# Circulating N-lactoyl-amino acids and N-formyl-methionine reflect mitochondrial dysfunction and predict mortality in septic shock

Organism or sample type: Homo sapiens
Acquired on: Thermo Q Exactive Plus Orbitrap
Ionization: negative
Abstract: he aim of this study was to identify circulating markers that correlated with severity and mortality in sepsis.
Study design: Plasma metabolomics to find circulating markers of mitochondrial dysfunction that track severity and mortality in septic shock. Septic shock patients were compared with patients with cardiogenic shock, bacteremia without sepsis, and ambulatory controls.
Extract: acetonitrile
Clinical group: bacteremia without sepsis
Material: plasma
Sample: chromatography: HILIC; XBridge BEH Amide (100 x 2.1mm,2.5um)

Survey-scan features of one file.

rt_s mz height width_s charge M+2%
87 207.012 6.5e5 6 1 -
87 232.059 6.0e5 12 2 -
87 156.067 5.7e5 5 - -
87 247.145 5.1e5 4 - -
87 453.217 4.5e5 5 - -
87 295.228 4.2e5 6 - -
87 130.059 4.1e5 5 - -
87 146.061 3.9e5 5 - -
87 225.060 3.6e5 5 - -
87 190.051 3.1e5 5 - -
87 155.062 3.0e5 5 - -
87 467.196 1.9e5 5 - -
87 223.134 1.9e5 5 - -
87 419.208 1.8e5 5 - -
87 291.125 1.7e5 5 - -
87 377.199 1.6e5 6 - -
87 246.951 1.5e5 9 - -
87 231.052 1.4e5 5 - -
87 136.040 1.1e5 21 - -
87 176.072 9.2e4 11 - -
87 300.638 8.2e4 7 - -
87 209.155 7.4e4 5 - -
87 111.009 6.6e4 25 - -
87 313.120 6.2e4 13 - -
87 112.040 6.0e4 22 - -
87 267.091 5.8e4 103 - -
87 177.129 4.1e4 7 - -
89 212.075 3.7e5 110 - -
89 293.213 3.7e5 5 - -
89 155.874 3.0e5 5 - -
89 267.197 2.9e5 7 1 -
89 130.066 1.7e5 6 - -
89 890.592 1.6e5 5 1 -
89 311.223 1.2e5 6 - -
89 291.197 1.0e5 5 - -
89 265.075 8.7e4 14 - -
89 226.068 8.6e4 8 - -
89 398.063 6.7e4 9 - -
89 127.077 3.6e4 7 - -
90 205.123 3.0e5 6 - -
90 159.118 2.8e5 6 - -
90 353.164 2.4e5 6 - -
90 460.245 2.3e5 5 - -
90 149.134 1.8e5 5 - -
90 329.176 1.7e5 7 - -
90 852.612 8.8e4 5 1 -
90 287.223 8.3e4 8 - -
90 355.161 8.1e4 5 - -
90 380.183 7.8e4 5 - -
90 181.124 7.6e4 8 - -
90 185.028 7.6e4 7 - -
90 265.181 7.3e4 7 - -
90 414.058 7.1e4 5 - -
90 480.279 6.6e4 5 - -
90 579.225 4.1e4 5 - -
91 221.155 6.6e5 8 1 -
91 271.228 5.8e5 8 1 -
91 838.561 5.1e5 7 1 -
91 823.561 4.6e5 7 1 -
91 196.025 4.4e5 6 - -
91 573.453 4.0e5 8 1 -
91 243.197 4.0e5 8 - -
91 223.098 3.7e5 7 - -
91 575.469 3.6e5 7 1 -
91 469.211 3.1e5 8 1 -
91 309.171 2.7e5 7 1 -
91 209.118 2.2e5 13 - -
91 220.147 2.1e5 6 - -
91 847.560 2.0e5 6 1 29
91 331.192 2.0e5 6 - -
91 577.485 1.5e5 8 1 -
91 162.020 1.4e5 7 - -
91 404.208 1.1e5 7 - -
91 851.595 1.1e5 11 - -
91 269.140 1.1e5 7 - -
91 255.133 8.8e4 7 - -
91 242.140 8.4e4 6 - -
91 93.512 8.3e4 6 - -
91 571.437 7.2e4 6 - -
91 313.079 5.8e4 12 - -
91 255.114 5.7e4 7 - -
91 854.591 5.7e4 6 - -
91 152.986 5.2e4 6 - -
91 493.390 5.0e4 5 - -
91 407.208 4.8e4 5 - -
91 163.113 4.1e4 6 - -
92 445.333 6.4e5 6 1 -
92 748.528 5.1e5 5 1 -
92 788.522 4.1e5 5 1 -
92 591.463 4.0e5 7 1 -
92 722.514 3.7e5 6 - -
92 774.544 3.4e5 5 1 -
92 750.545 3.3e5 6 1 -
92 772.529 3.2e5 6 1 -
92 814.561 2.2e5 7 1 -
92 380.081 2.0e5 8 - -
92 473.364 1.7e5 6 - -
92 825.576 1.7e5 8 - -
92 144.992 1.5e5 7 - -
92 205.098 1.4e5 6 - -
